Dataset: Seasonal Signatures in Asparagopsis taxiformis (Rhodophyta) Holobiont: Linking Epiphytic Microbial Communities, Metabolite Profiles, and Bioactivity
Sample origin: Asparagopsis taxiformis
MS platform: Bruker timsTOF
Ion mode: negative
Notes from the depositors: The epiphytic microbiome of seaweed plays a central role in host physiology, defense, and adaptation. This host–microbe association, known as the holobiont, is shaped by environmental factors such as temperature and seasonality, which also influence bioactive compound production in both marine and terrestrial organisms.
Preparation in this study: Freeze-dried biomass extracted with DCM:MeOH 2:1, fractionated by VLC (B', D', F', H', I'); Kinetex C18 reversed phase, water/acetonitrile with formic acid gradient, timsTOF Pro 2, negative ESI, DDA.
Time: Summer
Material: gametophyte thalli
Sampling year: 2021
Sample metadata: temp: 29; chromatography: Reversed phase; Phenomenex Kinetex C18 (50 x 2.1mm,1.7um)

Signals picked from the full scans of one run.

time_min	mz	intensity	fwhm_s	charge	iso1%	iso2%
7.73	189.0768	5.5e3	6	-	-	-
7.73	830.4771	1.9e3	8	-	-	-
7.75	508.7430	5.3e3	9	-	-	-
7.75	512.7391	5.1e3	8	-	-	-
7.75	465.9884	2.3e3	4	-	-	-
7.75	467.9862	2.0e3	4	-	-	-
7.75	400.8683	1.8e3	21	-	-	-
7.75	506.7440	1.6e3	4	-	-	-
7.75	244.9059	1.4e3	17	-	-	-
7.77	289.1810	3.0e3	6	-	-	-
7.77	392.8800	1.9e3	5	-	-	-
7.77	348.8906	1.7e3	12	-	-	-
7.77	312.9146	1.7e3	37	-	-	-
7.77	670.6469	1.2e3	9	-	-	-
7.79	513.9746	6.3e3	6	-	-	-
7.79	726.5296	2.5e3	5	-	-	-
7.79	606.9745	2.0e3	6	-	-	-
7.79	414.6835	1.8e3	54	-	-	-
7.79	506.7102	1.8e3	15	-	-	-
7.79	484.7696	1.6e3	5	-	-	-
7.81	542.7132	2.1e3	5	-	-	-
7.81	746.5547	1.2e3	6	-	-	-
7.82	263.1656	3.2e3	6	-	-	-
7.82	748.5535	2.3e3	16	-	-	-
7.82	750.5509	2.2e3	10	-	-	-
7.84	364.8855	3.3e3	5	-	-	-
7.84	191.0926	2.6e3	7	-	-	-
7.86	652.6341	2.0e3	6	-	-	-
7.86	683.8007	2.0e3	13	-	-	-
7.86	221.1549	2.0e3	22	-	-	-
7.86	678.8007	1.7e3	12	-	-	-
7.86	267.1068	1.5e3	6	-	-	-
7.86	586.6258	1.3e3	6	-	-	-
7.88	372.6730	1.5e3	28	-	-	-
7.88	101.0608	1.2e3	8	-	-	-
7.90	590.6672	7.2e3	7	-	-	-
7.90	592.6660	6.2e3	8	-	-	-
7.90	588.6694	2.9e3	8	-	-	-
7.90	664.7874	1.9e3	5	-	-	-
7.90	640.6484	1.2e3	5	-	-	-
7.92	692.6178	4.2e3	9	-	-	-
7.92	594.6651	3.5e3	5	-	-	-
7.92	674.6520	3.1e3	30	-	-	-
7.92	696.6145	2.7e3	12	-	-	-
7.92	678.6488	2.2e3	40	-	-	-
7.92	419.2806	1.9e3	7	-	-	-
7.92	430.8153	1.8e3	5	-	-	-
7.92	428.8169	1.8e3	13	-	-	-
7.95	818.4936	5.4e3	13	-	-	-
7.95	694.6150	4.7e3	9	-	-	-
7.95	676.6500	4.2e3	16	-	-	-
7.95	816.4948	3.2e3	13	-	-	-
7.95	732.5700	2.5e3	13	-	-	-
7.95	672.6515	2.2e3	49	-	-	-
7.95	690.6194	1.9e3	12	-	-	-
7.95	784.5553	1.6e3	8	-	-	-
7.97	514.7543	7.1e3	7	-	-	-
7.97	590.5671	4.1e3	8	-	-	-
7.97	580.7822	2.7e3	10	-	-	-
7.97	694.5000	2.6e3	24	-	-	-
7.97	744.5590	2.2e3	16	-	-	-
7.97	246.8984	1.4e3	27	-	-	-
8.00	680.7981	7.2e3	7	-	-	-
8.00	676.4872	6.5e3	8	-	-	-
8.00	672.4919	5.1e3	8	-	-	-
8.00	642.6278	4.6e3	10	-	-	-
8.00	636.6333	4.2e3	9	-	-	-
8.00	736.4494	3.9e3	17	-	-	-
8.00	738.4479	3.8e3	17	-	-	-
8.00	678.4854	3.2e3	7	-	-	-
8.00	692.4995	2.9e3	18	-	-	-
8.00	690.5016	2.7e3	15	-	-	-
8.00	734.4513	2.6e3	17	-	-	-
8.00	740.4461	2.4e3	16	-	-	-
8.00	412.7498	2.2e3	7	-	-	-
8.00	686.7925	2.1e3	12	-	-	-
8.00	580.7284	1.8e3	31	-	-	-
8.00	260.8743	1.6e3	28	-	-	-
8.04	688.4982	5.5e3	8	-	-	-
8.04	210.8875	5.3e3	8	-	-	-
8.04	682.5043	5.0e3	7	-	-	-
8.04	554.7300	5.0e3	5	-	-	-
8.04	556.6066	4.8e3	8	-	-	-
8.04	558.7264	4.6e3	8	-	-	-
8.04	766.4253	4.3e3	9	-	-	-
8.04	284.7413	3.9e3	12	-	-	-
8.04	768.4230	3.6e3	12	-	-	-
8.04	724.4339	3.5e3	7	-	-	-
8.04	764.4269	3.2e3	8	-	-	-
8.04	414.7635	2.4e3	8	-	-	-
8.04	416.7626	2.3e3	10	-	-	-
8.07	267.1946	3.7e3	5	-	-	-
8.07	295.1892	2.8e3	5	-	-	-
8.07	578.7296	2.6e3	20	-	-	-
8.07	602.7704	2.2e3	6	-	-	-
8.07	184.8637	1.9e3	13	-	-	-
8.07	688.5835	1.8e3	11	-	-	-
8.07	366.1655	1.8e3	38	-	-	-
8.07	604.7675	1.7e3	8	-	-	-
8.07	698.5178	1.5e3	16	-	-	-
8.11	486.9706	1.9e3	17	-	-	-
8.13	576.7301	1.5e3	14	-	-	-
8.13	488.9685	1.4e3	7	-	-	-
8.14	343.1705	3.1e3	7	-	-	-
8.16	716.5628	2.0e3	7	-	-	-
8.16	443.1416	1.8e3	60	-	-	-
8.16	238.8919	1.5e3	58	-	-	-
8.16	393.2643	1.5e3	7	-	-	-
8.18	431.6888	4.6e3	5	-	-	-
8.18	429.6905	3.6e3	5	-	-	-
8.18	433.6863	2.9e3	4	-	-	-
8.18	252.7518	1.7e3	8	-	-	-
8.20	250.7536	1.7e3	11	-	-	-
8.21	614.7070	2.3e3	6	-	-	-
8.23	680.6191	5.3e3	8	-	-	-
8.23	492.7307	5.2e3	7	-	-	-
8.23	410.8061	4.5e3	7	2	38	-
8.23	414.8376	3.9e3	6	-	-	-
8.23	490.7325	3.6e3	6	-	-	-
8.23	674.6256	3.5e3	7	-	-	-
8.23	494.7291	3.3e3	6	-	-	-
8.23	191.0928	1.4e3	5	-	-	-
8.26	498.8052	5.7e3	7	-	-	-
8.26	716.5762	5.5e3	8	-	-	-
8.26	496.8070	5.2e3	9	-	-	-
8.26	654.6587	4.5e3	10	-	-	-
8.26	642.6598	4.5e3	9	-	-	-
8.26	770.5558	4.3e3	8	-	-	-
8.26	644.6579	4.2e3	9	-	-	-
8.26	772.5562	3.0e3	10	-	-	-
8.26	758.5437	2.8e3	6	-	-	-
8.26	774.5557	2.7e3	14	-	-	-
8.26	608.5790	2.5e3	15	-	-	-
8.26	646.6592	2.4e3	9	-	-	-
8.26	639.0265	2.0e3	6	-	-	-
8.29	606.9154	5.5e3	6	-	-	-
8.29	114.9340	5.3e3	67	-	-	-
8.29	608.9140	5.2e3	6	-	-	-
8.29	526.7714	4.1e3	7	-	-	-
8.29	288.7381	3.8e3	9	-	-	-
8.29	768.5582	3.5e3	8	-	-	-
8.29	640.6600	3.0e3	6	-	-	-
8.29	840.5044	2.4e3	6	-	-	-
8.29	221.1545	1.6e3	21	-	-	-
8.32	648.5324	7.1e3	8	-	-	-
8.32	656.5243	6.6e3	8	-	-	-
8.32	164.9194	5.8e3	13	-	-	-
8.32	588.6147	5.6e3	8	-	-	-
8.32	590.6127	4.9e3	10	-	-	-
8.32	586.6174	3.0e3	8	-	-	-
8.32	571.2670	2.9e3	9	-	-	-
8.32	573.2645	2.7e3	9	-	-	-
8.32	592.6100	2.6e3	8	-	-	-
8.32	698.5174	1.9e3	12	-	-	-
8.34	166.9172	5.3e3	12	-	-	-
8.34	382.7590	3.4e3	9	-	-	-
8.34	364.7484	2.0e3	10	-	-	-
8.34	366.7468	2.0e3	9	-	-	-
8.34	469.2382	1.9e3	75	-	-	-
8.36	384.7571	3.4e3	10	-	-	-
8.39	639.0446	5.1e3	6	-	-	-
8.39	641.0431	3.0e3	6	-	-	-
8.39	321.2053	1.4e3	5	-	-	-
8.44	326.7518	2.5e3	8	-	-	-
8.44	433.3320	2.3e3	7	-	-	-
8.44	322.7555	1.4e3	11	-	-	-
8.44	246.8256	1.1e3	12	-	-	-
8.46	688.8388	6.9e3	7	-	-	-
8.46	686.8417	5.1e3	9	-	-	-
8.46	690.8388	5.0e3	6	-	-	-
8.46	324.7540	2.8e3	13	-	-	-
8.46	696.6130	1.5e3	7	-	-	-
8.49	276.7994	7.0e3	7	-	-	-
8.49	210.8875	4.5e3	7	-	-	-
8.49	184.8635	3.1e3	14	-	-	-
8.50	760.5262	2.1e3	10	-	-	-
8.50	343.2674	1.6e3	90	-	-	-
8.50	752.5353	1.5e3	7	-	-	-
8.53	756.5311	4.3e3	13	-	-	-
8.53	758.5288	4.1e3	13	-	-	-
8.53	754.5322	3.5e3	10	-	-	-
8.53	818.4912	3.2e3	14	-	-	-
8.53	820.4889	2.7e3	13	-	-	-
8.53	578.7290	2.7e3	7	-	-	-
8.53	816.4913	2.5e3	11	-	-	-
8.53	732.5729	1.9e3	9	-	-	-
8.53	676.6219	1.5e3	9	-	-	-
8.55	634.6387	5.3e3	6	-	-	-
8.55	230.8487	5.0e3	6	-	-	-
8.55	882.4046	4.2e3	6	-	-	-
8.55	642.6282	3.4e3	6	-	-	-
8.55	232.8468	2.7e3	9	-	-	-
8.55	822.4881	1.8e3	6	-	-	-
8.55	141.0171	1.6e3	25	-	-	-
8.58	369.2647	4.3e3	7	-	-	-
8.58	138.8752	2.8e3	99	-	-	-
8.58	632.6409	2.7e3	6	-	-	-
8.58	365.2185	1.2e3	7	-	-	-
8.60	329.2120	5.2e3	5	-	-	-
8.60	292.8141	2.2e3	7	-	-	-
